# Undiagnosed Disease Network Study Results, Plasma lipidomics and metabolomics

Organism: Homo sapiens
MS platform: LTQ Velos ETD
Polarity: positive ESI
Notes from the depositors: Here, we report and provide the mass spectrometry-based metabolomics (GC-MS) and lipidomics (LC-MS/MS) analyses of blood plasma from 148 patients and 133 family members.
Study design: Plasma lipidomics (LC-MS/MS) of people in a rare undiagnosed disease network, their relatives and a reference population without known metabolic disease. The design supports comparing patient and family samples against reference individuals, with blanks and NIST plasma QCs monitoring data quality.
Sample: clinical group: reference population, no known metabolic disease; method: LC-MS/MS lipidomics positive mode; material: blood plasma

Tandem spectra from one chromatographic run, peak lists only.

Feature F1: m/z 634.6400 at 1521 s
VERY STRONG: 264.268 265.271
STRONG: 266.274
MEDIUM: 252.269 253.272 282.279 283.282 284.285 368.388 616.636
WEAK: 254.275 369.392 634.644

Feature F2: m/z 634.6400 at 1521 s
VERY STRONG: 616.655
STRONG: 264.302 265.277 615.729
MEDIUM: 266.274 603.692 604.665
WEAK: 282.279 283.297 284.289 368.416 369.425 614.819

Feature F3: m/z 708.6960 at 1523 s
VERY STRONG: 650.698 690.772
STRONG: 632.691 663.590 691.647
MEDIUM: 311.384 411.483 452.428 578.526 594.591 602.445 608.477 645.478 648.615 649.582 662.743 672.958 673.642 699.965
WEAK: 450.664 522.683 651.692

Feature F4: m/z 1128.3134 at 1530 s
VERY STRONG: 149.045 221.084 225.043 281.050 341.017 355.069
STRONG: 207.032 239.094 266.998 282.050 285.009 299.061 342.018 356.070 359.028
MEDIUM: 147.065 222.084 300.062 360.029 400.985 415.036 429.088

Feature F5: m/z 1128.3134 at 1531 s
VERY STRONG: 149.045 221.084 281.051 341.017 355.069 359.028
STRONG: 225.043 239.094 285.009 299.061 415.036
MEDIUM: 147.065 167.055 207.032 209.012 266.999 326.966 344.976 400.984 418.995 429.088 475.002

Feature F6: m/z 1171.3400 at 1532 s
VERY STRONG: 1111.207 1135.095 1153.000
STRONG: 1042.085 1136.122 1154.151
MEDIUM: 577.283 592.526 678.520 683.693 780.750 813.837 823.758 895.895 901.379 1035.670 1083.223 1086.634 1097.273 1117.843 1127.976 1133.369

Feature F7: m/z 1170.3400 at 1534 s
VERY STRONG: 1110.220 1152.787
STRONG: 685.612 713.803 800.124 837.879 1040.150 1085.561 1112.019 1113.138 1136.127
MEDIUM: 349.013 627.612 781.459 795.839 848.689 913.821 923.792 940.961 964.990 1054.059 1161.569

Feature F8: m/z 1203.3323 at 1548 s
VERY STRONG: 149.045 221.084 225.043 281.050 341.017 355.069
STRONG: 239.094 285.009 299.061 342.018 359.028
MEDIUM: 147.065 207.032 222.084 267.000 282.050 343.017 356.071 357.069 360.026 415.033 429.084

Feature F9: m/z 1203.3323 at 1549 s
VERY STRONG: 149.045 221.084 281.051 299.062 341.018 355.069 359.028
STRONG: 225.043 239.095 282.051 285.009 342.018 356.071 415.035
MEDIUM: 147.066 207.032 222.085 226.042 267.000 300.060 360.028 400.986

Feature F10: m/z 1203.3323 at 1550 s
VERY STRONG: 355.070 429.088
STRONG: 281.053 341.035 356.070 430.099 503.140 504.129 1186.255
MEDIUM: 266.988 282.069 299.141 324.989 342.017 415.077 1170.202
WEAK: 265.052 295.048 358.975 369.245 577.240 1185.098

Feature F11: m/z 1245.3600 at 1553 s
VERY STRONG: 1185.936 1187.221 1227.183 1228.021
STRONG: 526.514 579.786 784.566 812.464 819.469 936.218 955.006 1068.076 1148.180 1160.469 1166.151 1184.906 1188.075 1196.903 1206.723
MEDIUM: 440.195 1062.386 1155.819

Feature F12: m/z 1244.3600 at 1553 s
VERY STRONG: 1226.211 1226.999
STRONG: 741.794 843.312 1184.244 1235.278
MEDIUM: 365.413 663.689 667.162 962.163 968.316 999.628 1017.166 1071.095 1092.549 1112.139 1130.143 1143.896 1162.623 1167.001 1213.054 1239.118

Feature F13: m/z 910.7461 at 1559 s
VERY STRONG: 601.531 893.822
STRONG: 599.553
MEDIUM: 611.481 875.806 893.200
WEAK: 575.496 597.507 602.194 613.534 623.520 729.644

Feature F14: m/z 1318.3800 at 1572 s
VERY STRONG: 1258.047
STRONG: 363.277 576.552 658.667 780.767 921.836 954.019 984.638 985.607 992.859 998.133 1070.673 1086.461 1127.840 1170.470 1229.944 1232.828 1247.114 1261.029 1281.037 1300.424 1301.424

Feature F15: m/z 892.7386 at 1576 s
VERY STRONG: 573.536 875.780 892.749
STRONG: 571.574 621.522
MEDIUM: 317.229 595.528 597.513 599.548 857.866
WEAK: 267.220 285.233 287.267 311.302 337.322 545.502 547.509 575.508 593.543 609.589 619.575 623.552

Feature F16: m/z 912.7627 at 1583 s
VERY STRONG: 601.596 895.778
MEDIUM: 877.813
WEAK: 599.593 603.586 613.529 615.581

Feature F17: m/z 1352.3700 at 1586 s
VERY STRONG: 355.032 429.062
STRONG: 340.951 356.009 430.020 431.044 503.064 504.068
MEDIUM: 281.069 282.053 325.010 326.064 327.007 341.939 342.960 357.061 369.153 415.027 505.087 577.195 1334.656 1335.479

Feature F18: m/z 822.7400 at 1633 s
VERY STRONG: 522.546 523.542 548.581 549.567 550.561 551.555 577.589 805.803
STRONG: 521.549 524.560 525.561 576.593
MEDIUM: 547.562 575.631 578.593 579.590 604.602 605.651
WEAK: 603.698 787.880

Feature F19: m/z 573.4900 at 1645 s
VERY STRONG: 317.263
STRONG: 313.302 337.302
MEDIUM: 135.133 159.117 161.146 173.133 175.154 237.185 239.211 243.228 261.227 263.218 299.223 311.307 319.268 333.254 339.277 481.422 499.441 517.473 555.498

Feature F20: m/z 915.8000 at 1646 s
VERY STRONG: 611.558 633.600 645.563 659.434 855.663
STRONG: 549.471 563.582 575.492 576.659 577.574 585.627 599.557 635.599 636.610 647.649 660.594 897.030 897.874 898.832
MEDIUM: 535.553 589.579 600.517

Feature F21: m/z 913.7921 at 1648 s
VERY STRONG: 896.081 896.896
STRONG: 591.737 616.685
MEDIUM: 565.557 579.745 589.668 590.690 592.709 593.735 594.788 601.681 603.966 614.670 615.618 624.700 625.528 630.614 631.632 639.848 656.768 895.118

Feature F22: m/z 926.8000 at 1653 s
VERY STRONG: 908.891 909.822
MEDIUM: 575.517 576.547 577.539 578.558 579.570 602.588 603.567 604.588 605.598 625.593 626.566 627.588 628.598 629.559 651.594 652.579 653.586
WEAK: 601.583 891.873 908.239

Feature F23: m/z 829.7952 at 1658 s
VERY STRONG: 570.546
STRONG: 523.471
MEDIUM: 95.085 225.221 272.296
WEAK: 97.101 109.101 121.101 123.117 135.116 299.257

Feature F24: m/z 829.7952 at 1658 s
VERY STRONG: 570.752 571.510
STRONG: 523.663 524.555
MEDIUM: 812.853 813.850
WEAK: 525.522

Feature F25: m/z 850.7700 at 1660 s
VERY STRONG: 550.573 576.647
STRONG: 549.644 551.481 577.577 578.517 579.482
MEDIUM: 575.658 604.571 605.569 832.885 833.801
WEAK: 603.588

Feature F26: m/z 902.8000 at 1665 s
VERY STRONG: 602.556 603.537 885.804
STRONG: 601.568 604.545 605.527
MEDIUM: 867.794 884.851
WEAK: 866.898

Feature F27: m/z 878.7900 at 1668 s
VERY STRONG: 597.484 599.500 623.498
STRONG: 575.500 577.516 601.515
MEDIUM: 110.062 134.179 157.873 162.048 170.977 204.045 208.013 240.808 265.189 305.343 314.026 439.491 613.879 629.294 745.834 771.423

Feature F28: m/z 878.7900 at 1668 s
VERY STRONG: 597.527 599.573 623.567
STRONG: 577.580 578.543 579.578 580.643 604.585 605.588 861.957
MEDIUM: 575.595 576.588 581.584 601.591 602.625 603.596 843.847
WEAK: 606.591 625.610 860.935

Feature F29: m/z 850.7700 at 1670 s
VERY STRONG: 552.590 553.583 576.605 577.590
STRONG: 551.585
MEDIUM: 549.588 550.574 575.581 578.587 579.563 833.908
WEAK: 604.666 605.713 815.962 833.026

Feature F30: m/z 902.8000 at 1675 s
VERY STRONG: 885.847
STRONG: 602.576 603.587
MEDIUM: 577.537 578.588 579.583 600.563 601.574 604.593 605.583 628.626 629.586 867.843 884.902
WEAK: 576.573 599.597 606.578 607.666 627.609 886.483
